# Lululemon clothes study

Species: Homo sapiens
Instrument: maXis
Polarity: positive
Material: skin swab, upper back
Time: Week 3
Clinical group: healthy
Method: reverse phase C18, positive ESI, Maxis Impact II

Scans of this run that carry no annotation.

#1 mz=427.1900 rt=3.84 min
m/e, int
89.061, 25.3
103.075, 17.1
107.051, 13.1
109.050, 13.5
123.044, 16.3
125.097, 15.9
133.084, 27.3
134.088, 13.5
211.099, 15.5
225.107, 22.9
248.135, 15.1
279.158, 14.7
291.197, 13.5
339.221, 14.3
371.219, 16.3
425.213, 13.9
425.273, 14.3
427.191, 100.0

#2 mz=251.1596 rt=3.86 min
m/e, int
121.090, 5.9
125.096, 10.3
129.028, 7.2
141.048, 8.1
141.090, 10.3
143.106, 8.8
147.042, 10.3
151.029, 6.2
155.104, 6.6
157.104, 5.6
169.127, 6.9
189.167, 7.5
233.133, 7.5
234.144, 9.7
234.195, 7.2
235.129, 10.9
235.172, 11.6
251.161, 100.0

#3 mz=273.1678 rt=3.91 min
m/e, int
93.065, 15.4
97.124, 19.5
107.085, 22.0
111.081, 16.9
124.049, 17.4
125.093, 18.5
139.075, 16.4
153.087, 20.5
154.098, 13.3
154.114, 15.9
161.101, 15.9
171.105, 17.9
182.110, 14.4
184.120, 14.9
189.107, 31.3
217.145, 14.4
218.148, 24.1
273.169, 100.0

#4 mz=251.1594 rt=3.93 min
m/e, int
123.079, 13.5
125.094, 17.3
127.077, 11.5
133.064, 29.3
151.112, 14.9
165.068, 13.0
171.068, 12.5
175.116, 12.5
185.051, 16.3
207.071, 16.3
230.115, 15.4
233.088, 11.1
234.117, 11.5
234.159, 17.8
235.129, 21.2
235.151, 25.5
238.110, 18.3
251.163, 100.0

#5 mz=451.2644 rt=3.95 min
m/e, int
119.048, 14.8
164.080, 20.6
183.106, 14.8
184.053, 17.0
189.044, 15.7
197.085, 16.1
206.128, 14.8
227.056, 16.1
243.111, 17.9
249.110, 14.8
261.113, 23.8
273.119, 17.5
297.178, 14.4
310.129, 14.4
431.233, 20.6
449.215, 18.4
449.252, 28.7
451.264, 100.0

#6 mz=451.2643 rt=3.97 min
m/e, int
121.046, 14.4
175.095, 11.2
211.137, 11.2
229.146, 13.3
233.109, 10.5
255.056, 11.2
275.196, 16.8
280.241, 11.9
281.048, 11.9
283.058, 11.9
291.075, 13.3
331.071, 13.7
388.270, 10.9
415.274, 10.9
431.258, 17.5
433.248, 19.3
449.249, 31.2
451.264, 100.0

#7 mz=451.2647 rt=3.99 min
m/e, int
109.052, 13.2
115.079, 11.7
143.106, 11.4
169.086, 13.5
217.132, 12.5
228.135, 12.8
245.138, 12.8
313.155, 14.2
314.672, 12.8
337.191, 12.1
387.259, 11.7
391.054, 13.2
397.114, 12.1
431.265, 24.2
433.252, 19.2
448.688, 12.8
449.259, 19.9
451.265, 100.0

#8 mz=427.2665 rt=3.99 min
m/e, int
109.102, 23.6
137.100, 23.6
141.133, 24.4
151.036, 30.9
171.117, 23.6
175.134, 23.6
181.086, 24.4
211.134, 26.8
227.124, 30.9
264.111, 23.6
275.112, 33.3
291.088, 23.6
312.060, 26.0
346.164, 23.6
380.155, 26.0
409.226, 40.6
425.285, 25.2
427.264, 100.0

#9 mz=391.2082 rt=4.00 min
m/e, int
85.030, 15.0
93.069, 15.0
96.086, 16.9
107.061, 12.1
111.085, 13.0
139.047, 14.5
167.103, 12.1
213.200, 18.8
217.152, 12.6
219.161, 13.0
237.216, 12.6
239.113, 15.0
249.120, 12.6
253.193, 14.0
307.092, 13.5
355.137, 12.6
376.217, 16.4
391.206, 100.0

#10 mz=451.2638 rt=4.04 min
m/e, int
147.073, 10.6
209.080, 16.9
227.132, 13.4
228.124, 10.6
261.108, 15.7
273.099, 10.9
281.085, 10.3
335.180, 22.6
336.186, 13.1
391.204, 15.7
393.223, 12.0
414.219, 14.6
416.262, 11.4
433.272, 10.3
449.211, 22.6
449.249, 18.6
449.294, 14.9
451.268, 100.0

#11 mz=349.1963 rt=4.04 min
m/e, int
113.063, 13.7
117.090, 12.2
125.085, 12.2
163.071, 10.2
175.068, 11.4
207.020, 10.6
239.094, 14.1
250.107, 10.2
263.109, 10.6
267.113, 11.8
289.220, 12.2
295.225, 9.8
303.161, 11.4
315.192, 10.2
333.207, 12.2
334.209, 20.0
347.107, 9.8
349.199, 100.0

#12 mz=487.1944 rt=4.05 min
m/e, int
107.051, 21.1
147.087, 17.1
163.035, 19.6
181.113, 20.1
182.099, 17.1
200.084, 22.1
211.083, 18.6
233.109, 17.1
247.136, 23.1
251.126, 22.6
261.110, 35.7
325.140, 100.0
326.147, 30.7
402.203, 18.6
417.230, 18.1
430.232, 28.1
451.286, 22.6
485.235, 51.3

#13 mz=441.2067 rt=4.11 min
m/e, int
123.087, 6.8
195.085, 6.0
221.114, 7.0
222.107, 5.7
226.114, 5.8
227.126, 10.7
235.126, 6.1
245.142, 7.8
261.111, 7.4
269.151, 9.9
297.137, 6.1
309.163, 9.5
339.124, 6.1
400.265, 7.1
433.252, 7.4
437.197, 5.7
439.227, 9.5
441.209, 100.0

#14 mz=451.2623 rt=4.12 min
m/e, int
125.094, 14.3
149.063, 16.5
151.117, 14.7
209.084, 17.7
228.128, 17.7
261.110, 15.6
270.171, 14.7
308.167, 15.1
309.165, 35.5
316.123, 15.6
317.214, 15.6
330.133, 15.6
333.213, 14.3
335.193, 15.6
433.256, 30.3
435.249, 19.0
449.246, 33.8
451.265, 100.0

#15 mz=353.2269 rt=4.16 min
m/e, int
151.110, 11.2
152.139, 10.4
157.099, 12.1
191.139, 10.4
223.076, 15.4
231.137, 12.9
249.181, 11.2
265.089, 12.9
277.149, 12.1
281.108, 13.7
299.162, 10.4
307.147, 12.9
307.200, 12.1
317.166, 11.7
335.214, 14.2
335.404, 15.0
351.214, 10.4
353.229, 100.0

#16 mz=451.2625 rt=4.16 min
m/e, int
143.103, 20.0
163.073, 17.8
167.072, 17.2
189.123, 17.8
261.106, 25.0
267.155, 21.7
295.238, 17.2
301.173, 19.4
314.203, 19.4
329.138, 18.3
333.197, 28.9
335.184, 28.3
349.209, 17.8
385.219, 20.0
433.244, 26.1
449.204, 31.1
449.255, 59.4
451.265, 100.0

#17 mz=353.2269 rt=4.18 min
m/e, int
99.045, 15.0
129.096, 13.0
135.081, 14.0
137.095, 15.0
139.077, 15.0
143.108, 13.5
149.097, 14.0
157.072, 18.0
163.155, 13.5
178.080, 15.5
185.040, 15.0
209.119, 14.5
227.073, 13.5
260.212, 18.5
261.058, 16.5
291.122, 15.0
335.280, 17.0
353.230, 100.0

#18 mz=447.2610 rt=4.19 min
m/e, int
97.065, 33.7
125.100, 39.6
139.075, 34.6
185.124, 33.7
215.179, 34.6
225.100, 32.7
226.117, 29.7
245.139, 100.0
246.133, 49.5
259.155, 54.4
265.108, 31.7
266.137, 34.6
321.224, 31.7
348.830, 30.7
413.221, 32.7
429.245, 88.1
430.258, 48.5
445.226, 49.5

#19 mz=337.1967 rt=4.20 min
m/e, int
95.082, 16.9
96.119, 18.7
127.079, 16.3
162.106, 16.3
176.100, 13.9
177.129, 15.7
193.176, 18.1
194.107, 13.9
215.085, 16.3
235.068, 15.7
235.132, 13.9
237.084, 14.5
245.152, 16.9
284.064, 21.1
288.119, 16.3
317.160, 14.5
319.200, 16.3
337.198, 100.0

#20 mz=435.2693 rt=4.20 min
m/e, int
115.062, 12.3
149.060, 21.3
157.092, 12.7
181.122, 13.1
191.070, 11.9
192.134, 11.9
193.129, 11.9
243.045, 12.3
250.154, 12.3
269.134, 13.1
282.160, 12.7
307.238, 11.9
363.228, 12.7
377.232, 16.4
417.259, 22.9
424.669, 13.5
433.249, 27.9
435.270, 100.0

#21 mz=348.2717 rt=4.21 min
m/e, int
85.103, 66.7
95.085, 60.4
113.088, 68.7
137.056, 81.3
171.101, 62.5
173.099, 72.9
173.117, 79.1
174.121, 62.5
181.119, 70.8
205.081, 64.6
211.134, 60.4
258.135, 68.7
276.863, 68.7
277.222, 100.0
303.129, 72.9
311.195, 75.0
329.250, 75.0
330.238, 62.5

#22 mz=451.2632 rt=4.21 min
m/e, int
139.054, 20.7
147.141, 20.1
155.106, 22.6
187.118, 19.5
194.076, 18.3
197.123, 17.7
211.120, 20.1
231.121, 19.5
251.134, 25.6
272.125, 18.3
347.154, 21.9
405.263, 19.5
415.251, 23.8
418.254, 18.9
430.232, 17.7
449.214, 39.6
449.248, 63.4
451.265, 100.0

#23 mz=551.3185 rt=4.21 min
m/e, int
101.074, 31.0
109.054, 31.0
137.053, 30.1
181.090, 38.9
184.071, 37.2
247.089, 30.1
279.168, 33.6
321.161, 30.1
332.180, 33.6
349.188, 43.4
367.205, 31.9
435.235, 37.2
459.090, 35.4
517.314, 30.1
534.353, 31.9
549.184, 35.4
549.291, 69.9
551.322, 100.0

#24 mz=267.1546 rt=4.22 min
m/e, int
85.101, 18.2
99.047, 17.6
107.086, 19.6
123.081, 25.0
133.100, 16.2
143.106, 15.5
165.065, 20.3
169.125, 14.9
178.029, 14.2
204.104, 14.2
207.137, 14.9
215.105, 24.3
231.179, 14.9
235.086, 21.6
249.087, 15.5
249.147, 13.5
251.162, 19.6
267.153, 100.0

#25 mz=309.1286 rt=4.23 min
m/e, int
99.043, 13.9
117.091, 15.5
125.060, 17.0
135.104, 13.9
161.091, 17.5
161.123, 16.0
169.107, 17.5
195.096, 13.4
211.172, 18.0
217.202, 20.6
231.052, 12.9
235.132, 12.9
245.149, 15.0
259.108, 16.0
275.188, 16.5
280.137, 15.5
307.195, 15.5
309.129, 100.0

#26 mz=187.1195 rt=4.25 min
m/e, int
91.048, 9.8
97.104, 7.3
111.045, 7.0
111.119, 9.8
113.059, 9.4
141.095, 11.2
143.106, 10.5
159.101, 10.5
160.104, 14.6
171.099, 10.1
180.983, 7.0
187.119, 100.0

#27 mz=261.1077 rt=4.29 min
m/e, int
95.076, 13.0
137.967, 13.0
165.089, 17.5
181.120, 12.4
189.121, 19.2
197.121, 12.4
199.139, 15.8
208.142, 14.7
215.126, 13.0
226.153, 16.9
227.059, 11.9
234.071, 14.1
242.149, 18.1
243.058, 14.7
243.092, 12.4
243.173, 28.2
244.134, 15.8
261.109, 100.0

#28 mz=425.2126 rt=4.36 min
m/e, int
110.072, 10.0
111.077, 10.0
125.096, 11.7
143.105, 11.0
180.113, 10.0
211.093, 19.0
213.130, 11.0
229.194, 12.1
237.130, 14.8
253.095, 10.3
323.233, 11.0
365.094, 15.2
406.234, 11.0
407.241, 13.8
423.208, 21.0
423.237, 11.4
423.268, 12.1
425.211, 100.0

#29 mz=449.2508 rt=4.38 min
m/e, int
107.085, 29.0
109.104, 27.4
133.050, 24.2
133.070, 33.1
148.084, 34.7
184.077, 24.2
207.084, 29.0
267.080, 25.0
279.118, 23.4
297.143, 25.8
334.208, 36.3
376.262, 23.4
389.208, 25.8
419.236, 25.0
420.207, 25.0
433.245, 34.7
447.238, 37.9
449.251, 100.0

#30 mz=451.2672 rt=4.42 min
m/e, int
125.096, 27.7
169.094, 25.2
175.079, 29.4
181.079, 22.7
221.085, 31.9
227.137, 23.5
259.083, 28.6
260.309, 24.4
351.212, 47.9
377.230, 27.7
392.228, 32.8
401.213, 27.7
431.282, 25.2
434.199, 23.5
435.299, 23.5
449.257, 59.7
449.312, 23.5
451.270, 100.0

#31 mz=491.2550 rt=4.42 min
m/e, int
145.100, 32.5
190.116, 26.8
214.111, 28.5
227.121, 29.3
228.125, 29.3
245.147, 34.2
261.110, 30.1
277.136, 30.1
279.085, 28.5
293.165, 34.2
305.175, 27.6
320.186, 26.0
336.180, 26.0
344.148, 35.8
426.276, 29.3
471.259, 45.5
489.279, 30.9
491.257, 100.0

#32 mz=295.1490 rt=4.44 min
m/e, int
81.072, 9.0
85.030, 9.7
93.073, 9.0
107.051, 9.7
115.064, 9.7
123.043, 9.7
133.066, 8.7
133.114, 12.7
139.040, 9.0
141.057, 9.4
193.129, 11.7
199.150, 9.4
201.131, 11.7
209.091, 11.0
210.132, 8.7
248.128, 13.0
277.196, 11.0
295.151, 100.0

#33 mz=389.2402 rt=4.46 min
m/e, int
111.083, 17.3
125.094, 13.8
135.125, 14.8
136.071, 17.3
153.092, 15.3
161.098, 18.9
165.090, 17.3
175.066, 13.8
191.106, 13.8
226.099, 16.3
229.139, 17.3
251.125, 18.9
307.120, 13.8
307.174, 17.3
355.215, 14.3
370.234, 16.3
380.194, 16.8
387.221, 100.0

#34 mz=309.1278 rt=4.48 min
m/e, int
93.069, 23.9
100.022, 57.2
107.088, 21.4
116.016, 23.3
119.081, 19.5
123.090, 19.5
166.956, 31.4
171.130, 20.1
175.150, 22.0
183.095, 32.1
189.101, 19.5
211.172, 30.8
215.146, 22.0
275.166, 22.6
293.176, 25.8
293.211, 42.8
296.125, 21.4
309.130, 100.0

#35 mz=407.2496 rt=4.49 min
m/e, int
95.091, 10.1
99.082, 11.2
111.043, 17.4
128.116, 12.0
139.049, 29.3
140.047, 10.1
159.123, 10.9
160.099, 12.3
162.928, 11.6
217.139, 13.8
223.100, 13.0
277.215, 15.9
299.210, 12.0
313.173, 11.6
383.704, 10.1
405.195, 10.9
405.227, 12.7
407.255, 100.0

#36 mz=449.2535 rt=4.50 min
m/e, int
96.088, 33.0
107.083, 29.2
121.105, 30.2
161.098, 33.0
189.123, 29.2
227.129, 41.5
241.145, 57.6
245.137, 47.2
259.151, 100.0
321.192, 30.2
325.137, 32.1
356.192, 34.0
356.662, 33.0
411.228, 30.2
429.244, 62.3
431.240, 47.2
447.235, 76.4
447.277, 30.2

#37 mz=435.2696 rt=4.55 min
m/e, int
81.067, 9.2
109.065, 11.3
109.088, 9.2
109.102, 9.2
119.087, 12.8
147.117, 9.5
163.053, 10.4
181.029, 11.6
215.103, 9.8
229.146, 9.5
238.128, 9.2
260.120, 12.8
309.242, 9.8
399.239, 10.1
424.715, 10.4
433.218, 9.8
433.259, 12.2
435.273, 100.0

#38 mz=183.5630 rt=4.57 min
m/e, int
96.053, 22.7
100.989, 12.1
116.988, 13.6
142.987, 20.5
143.004, 47.0
143.042, 20.5
145.018, 18.2
146.996, 22.0
155.057, 11.4
161.011, 37.9
163.005, 25.8
163.029, 29.5
164.841, 22.0
169.009, 27.3
172.056, 100.0
179.025, 19.7
181.044, 32.6
181.062, 22.7

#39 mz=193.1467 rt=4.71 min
m/e, int
82.065, 20.8
83.071, 20.8
84.083, 28.0
93.071, 29.6
133.100, 8.0
135.119, 100.0
135.981, 7.2
136.123, 18.4
138.128, 34.4
139.127, 12.0
172.059, 24.8
175.149, 21.6
176.153, 16.0

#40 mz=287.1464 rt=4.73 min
m/e, int
102.066, 10.8
105.057, 12.4
105.082, 10.4
106.046, 11.2
113.060, 100.0
114.065, 10.8
133.116, 11.6
163.010, 10.4
167.101, 13.5
169.122, 13.5
173.077, 10.8
225.148, 10.4
241.216, 10.4
253.206, 13.9
271.128, 10.8
285.289, 42.6
285.331, 10.0
287.150, 11.6

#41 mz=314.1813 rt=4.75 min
m/e, int
149.060, 31.2
154.158, 20.6
155.109, 27.7
163.119, 20.6
167.074, 25.5
171.106, 19.9
203.064, 19.9
216.108, 31.9
249.188, 23.4
255.145, 28.4
262.248, 22.7
278.223, 20.6
279.199, 20.6
280.143, 22.0
280.190, 19.9
280.262, 46.8
294.215, 20.6
314.180, 100.0

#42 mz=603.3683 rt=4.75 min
m/e, int
105.069, 7.8
111.083, 9.4
154.093, 7.2
183.100, 15.4
299.272, 7.6
309.130, 8.1
310.132, 7.4
311.183, 7.4
313.179, 100.0
314.183, 26.0
315.174, 21.5
336.696, 7.6
385.223, 7.2
427.237, 11.0
431.198, 8.1
433.256, 7.6
596.319, 8.1
600.323, 7.4

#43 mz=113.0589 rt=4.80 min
m/e, int
85.030, 25.0
95.050, 32.3
113.058, 100.0

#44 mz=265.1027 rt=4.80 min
m/e, int
83.080, 12.3
116.034, 8.4
149.152, 3.9
153.113, 7.4
155.054, 7.4
171.036, 7.7
187.137, 10.0
189.235, 4.8
246.150, 7.1
249.143, 9.0
257.121, 8.7
263.076, 5.8
265.102, 100.0

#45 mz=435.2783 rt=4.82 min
m/e, int
93.090, 17.0
97.104, 18.0
139.050, 28.5
139.070, 17.5
139.106, 18.0
146.104, 17.0
157.089, 20.0
185.132, 16.5
197.138, 15.5
203.124, 15.5
249.182, 22.0
269.126, 16.0
270.122, 17.0
307.154, 16.5
340.111, 16.5
376.139, 15.5
418.293, 16.0
435.279, 100.0

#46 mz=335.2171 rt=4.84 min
m/e, int
107.084, 9.8
139.078, 8.0
169.027, 8.0
181.109, 8.0
190.119, 8.4
197.110, 10.9
219.097, 8.4
223.130, 10.9
233.109, 12.0
240.124, 11.3
240.207, 8.4
253.200, 9.1
269.135, 10.5
272.123, 11.6
289.104, 8.7
296.149, 14.2
316.144, 12.0
335.217, 100.0

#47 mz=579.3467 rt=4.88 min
m/e, int
91.057, 39.8
105.069, 31.9
125.094, 33.6
158.100, 32.7
165.090, 52.2
187.091, 33.6
245.144, 38.9
261.110, 47.8
267.157, 45.1
271.135, 38.9
329.153, 32.7
337.106, 53.1
363.210, 31.9
379.201, 41.6
439.238, 33.6
463.268, 36.3
577.331, 91.2
579.344, 100.0

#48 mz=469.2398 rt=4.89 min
m/e, int
99.080, 8.9
155.050, 11.9
156.013, 8.9
157.130, 8.3
171.110, 9.5
193.074, 10.4
201.120, 9.2
227.068, 9.8
245.154, 10.1
267.121, 15.9
267.156, 8.6
301.177, 8.9
303.237, 9.8
337.245, 9.5
413.176, 9.2
421.266, 9.8
467.278, 10.7
469.239, 100.0

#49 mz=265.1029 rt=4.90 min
m/e, int
99.063, 16.9
123.022, 17.5
123.115, 12.0
137.135, 12.6
150.022, 11.5
150.056, 14.8
202.101, 5.5
205.998, 13.7
207.097, 9.3
231.210, 15.8
235.126, 19.1
247.133, 16.4
249.153, 11.5
263.160, 12.6
265.101, 100.0

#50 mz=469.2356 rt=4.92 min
m/e, int
111.087, 29.2
138.069, 31.9
151.105, 28.3
163.109, 28.3
201.162, 30.1
230.129, 43.4
234.095, 31.9
250.141, 31.9
267.129, 35.4
268.146, 31.0
277.218, 27.4
295.163, 31.9
295.211, 29.2
310.254, 28.3
321.177, 28.3
467.264, 49.6
467.329, 31.0
469.241, 100.0

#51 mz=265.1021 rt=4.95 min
m/e, int
121.062, 19.3
123.081, 21.4
133.061, 13.1
145.107, 14.5
154.108, 17.9
175.153, 17.9
182.158, 19.3
187.145, 11.0
188.048, 13.1
211.210, 24.1
228.179, 22.1
231.140, 8.3
245.071, 19.3
255.107, 15.2
258.260, 21.4
265.105, 100.0

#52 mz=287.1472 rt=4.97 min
m/e, int
99.084, 26.9
109.090, 21.9
113.060, 100.0
125.055, 21.9
135.039, 21.0
139.112, 21.9
155.121, 20.2
168.109, 20.2
176.094, 30.2
178.071, 28.6
181.122, 25.2
235.052, 19.3
240.228, 20.2
249.178, 22.7
268.152, 24.4
268.197, 25.2
269.207, 23.5
271.200, 31.9

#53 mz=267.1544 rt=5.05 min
m/e, int
91.057, 17.0
97.069, 15.9
155.109, 19.3
182.105, 15.3
187.149, 17.0
191.183, 11.9
219.064, 23.3
225.151, 13.6
225.178, 19.9
226.154, 21.0
226.190, 17.0
249.139, 11.9
250.192, 18.8
251.173, 15.9
251.205, 28.4
265.133, 19.9
265.178, 22.2
267.156, 100.0

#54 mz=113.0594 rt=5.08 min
m/e, int
112.080, 80.4
113.059, 100.0

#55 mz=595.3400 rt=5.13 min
m/e, int
189.112, 21.9
193.104, 20.3
235.120, 17.1
259.150, 17.1
283.152, 18.2
310.202, 20.8
369.266, 17.1
377.229, 23.0
382.263, 16.6
397.245, 17.7
407.209, 24.1
410.259, 16.6
483.783, 20.8
502.230, 16.6
575.318, 26.2
575.353, 18.7
577.321, 18.2
595.341, 100.0

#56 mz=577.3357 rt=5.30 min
m/e, int
115.034, 30.6
123.045, 32.4
125.098, 59.3
161.096, 39.8
171.099, 55.6
199.150, 30.6
258.109, 31.5
307.130, 32.4
311.156, 34.3
341.217, 31.5
369.223, 43.5
396.206, 32.4
454.031, 40.7
521.326, 38.0
557.335, 39.8
575.323, 43.5
575.334, 39.8
577.341, 100.0

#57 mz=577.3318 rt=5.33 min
m/e, int
153.045, 17.0
165.090, 28.2
171.107, 18.4
183.102, 21.1
192.076, 17.5
214.119, 14.4
245.142, 17.9
251.121, 14.8
276.122, 16.1
319.150, 14.8
335.217, 100.0
336.219, 17.5
387.269, 24.2
392.255, 14.4
402.665, 21.5
478.297, 15.7
558.680, 14.4
575.322, 24.7

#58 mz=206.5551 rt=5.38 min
m/e, int
105.033, 100.0
106.039, 20.3
142.093, 17.1
179.002, 23.4
197.016, 16.5
198.014, 12.7
204.051, 17.1

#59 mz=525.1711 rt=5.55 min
m/e, int
95.086, 7.7
99.045, 8.2
127.113, 8.5
147.113, 8.0
150.061, 10.3
173.108, 10.3
194.202, 8.2
204.119, 8.2
221.147, 8.0
226.159, 10.5
383.210, 8.2
389.237, 8.5
389.280, 7.7
443.246, 8.7
497.275, 8.5
522.291, 8.0
523.345, 10.0
525.174, 100.0

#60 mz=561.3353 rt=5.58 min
m/e, int
101.053, 24.8
101.075, 26.3
183.138, 23.4
209.114, 24.8
211.161, 24.8
233.082, 24.8
262.115, 26.3
296.218, 24.1
304.181, 24.1
329.172, 24.1
355.208, 24.1
372.245, 23.4
386.225, 27.7
443.234, 33.6
445.249, 34.3
543.337, 24.8
559.351, 28.5
561.333, 100.0
